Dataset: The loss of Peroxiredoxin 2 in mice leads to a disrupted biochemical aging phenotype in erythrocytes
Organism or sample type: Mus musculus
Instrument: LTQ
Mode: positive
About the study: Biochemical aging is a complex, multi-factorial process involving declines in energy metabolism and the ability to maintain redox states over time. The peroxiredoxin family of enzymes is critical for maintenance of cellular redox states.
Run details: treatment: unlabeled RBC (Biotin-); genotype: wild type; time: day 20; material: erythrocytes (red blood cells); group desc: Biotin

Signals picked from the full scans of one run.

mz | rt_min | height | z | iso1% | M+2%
456.1 | 5.11 | 1.3e4 | - | - | -
526.2 | 5.11 | 1.2e4 | - | - | -
544.4 | 5.11 | 1.2e4 | - | - | -
668.0 | 5.11 | 1.2e4 | - | - | -
565.5 | 5.11 | 1.1e4 | - | - | -
653.4 | 5.11 | 8.2e3 | - | - | -
227.1 | 5.11 | 3.5e4 | - | - | -
393.1 | 5.11 | 1.6e4 | - | - | -
800.7 | 5.11 | 1.6e4 | - | - | -
624.4 | 5.11 | 1.3e4 | - | - | -
720.5 | 5.11 | 1.1e4 | - | - | -
797.5 | 5.11 | 1.0e4 | - | - | -
603.9 | 5.11 | 8.3e3 | - | - | -
767.3 | 5.11 | 7.9e3 | - | - | -
358.4 | 5.12 | 6.4e4 | - | - | -
399.2 | 5.12 | 6.3e4 | - | - | -
440.3 | 5.12 | 6.1e4 | - | - | -
459.1 | 5.12 | 5.4e4 | - | - | -
834.6 | 5.12 | 4.1e4 | - | - | -
310.1 | 5.12 | 3.6e4 | - | - | -
312.3 | 5.12 | 3.5e4 | - | - | -
425.5 | 5.12 | 3.4e4 | - | - | -
458.1 | 5.12 | 3.1e4 | - | - | -
346.3 | 5.12 | 1.8e4 | - | - | -
551.9 | 5.12 | 1.7e4 | - | - | -
824.9 | 5.12 | 1.6e4 | - | - | -
550.5 | 5.12 | 1.4e4 | - | - | -
799.4 | 5.12 | 1.4e4 | - | - | -
840.4 | 5.12 | 1.3e4 | - | - | -
536.1 | 5.12 | 1.2e4 | - | - | -
823.1 | 5.12 | 1.2e4 | - | - | -
463.3 | 5.12 | 1.2e4 | - | - | -
554.2 | 5.12 | 1.2e4 | - | - | -
858.9 | 5.13 | 4.4e4 | 1 | 47 | -
704.3 | 5.13 | 1.8e4 | - | - | -
457.3 | 5.13 | 1.3e4 | - | - | -
471.2 | 5.13 | 1.2e4 | - | - | -
804.8 | 5.13 | 1.2e4 | - | - | -
566.4 | 5.13 | 1.1e4 | - | - | -
472.3 | 5.13 | 1.0e4 | - | - | -
388.4 | 5.13 | 4.5e4 | - | - | -
414.3 | 5.13 | 4.3e4 | - | - | -
353.5 | 5.13 | 3.8e4 | - | - | -
452.4 | 5.13 | 3.7e4 | - | - | -
663.4 | 5.13 | 3.6e4 | 1 | 41 | -
658.3 | 5.13 | 3.2e4 | 1 | 43 | -
829.1 | 5.13 | 2.6e4 | - | - | -
684.0 | 5.13 | 2.0e4 | - | - | -
859.7 | 5.13 | 1.9e4 | - | - | -
575.4 | 5.13 | 1.8e4 | - | - | -
828.3 | 5.13 | 1.7e4 | - | - | -
678.8 | 5.13 | 1.5e4 | - | - | -
538.2 | 5.13 | 1.3e4 | - | - | -
545.3 | 5.13 | 1.2e4 | - | - | -
560.5 | 5.13 | 9.6e3 | - | - | -
518.2 | 5.13 | 9.3e3 | - | - | -
589.4 | 5.13 | 9.0e3 | - | - | -
822.1 | 5.13 | 8.7e3 | - | - | -
533.0 | 5.14 | 4.7e4 | 1 | 54 | 19
679.5 | 5.14 | 4.3e4 | 1 | 28 | -
345.2 | 5.14 | 3.3e4 | - | - | -
383.4 | 5.14 | 3.1e4 | - | - | -
464.2 | 5.14 | 2.8e4 | - | - | -
305.3 | 5.14 | 2.6e4 | - | - | -
415.3 | 5.14 | 2.3e4 | - | - | -
308.2 | 5.14 | 2.2e4 | - | - | -
436.5 | 5.14 | 2.2e4 | - | - | -
827.0 | 5.14 | 2.1e4 | - | - | -
610.2 | 5.14 | 2.1e4 | - | - | -
504.5 | 5.14 | 2.1e4 | - | - | -
640.2 | 5.14 | 2.0e4 | - | - | -
777.6 | 5.14 | 2.0e4 | - | - | -
620.5 | 5.14 | 1.8e4 | - | - | -
467.2 | 5.14 | 1.8e4 | - | - | -
686.9 | 5.14 | 1.8e4 | - | - | -
623.6 | 5.14 | 1.7e4 | - | - | -
656.7 | 5.14 | 1.7e4 | - | - | -
786.0 | 5.14 | 1.7e4 | - | - | -
444.2 | 5.14 | 1.7e4 | - | - | -
495.3 | 5.14 | 1.5e4 | - | - | -
775.6 | 5.14 | 1.2e4 | - | - | -
555.2 | 5.14 | 9.8e3 | - | - | -
717.1 | 5.14 | 9.7e3 | - | - | -
558.1 | 5.14 | 8.9e3 | - | - | -
609.3 | 5.14 | 8.3e3 | - | - | -
258.1 | 5.15 | 4.6e4 | - | - | -
410.5 | 5.15 | 4.5e4 | - | - | -
311.2 | 5.15 | 4.1e4 | - | - | -
329.3 | 5.15 | 3.9e4 | - | - | -
306.1 | 5.15 | 3.8e4 | - | - | -
314.3 | 5.15 | 3.6e4 | - | - | -
366.2 | 5.15 | 3.1e4 | - | - | -
338.2 | 5.15 | 3.0e4 | - | - | -
221.2 | 5.15 | 2.8e4 | - | - | -
748.4 | 5.15 | 2.8e4 | 1 | 47 | -
342.3 | 5.15 | 2.8e4 | - | - | -
294.2 | 5.15 | 2.2e4 | - | - | -
785.0 | 5.15 | 1.8e4 | - | - | -
526.5 | 5.15 | 1.7e4 | - | - | -
861.0 | 5.15 | 1.7e4 | - | - | -
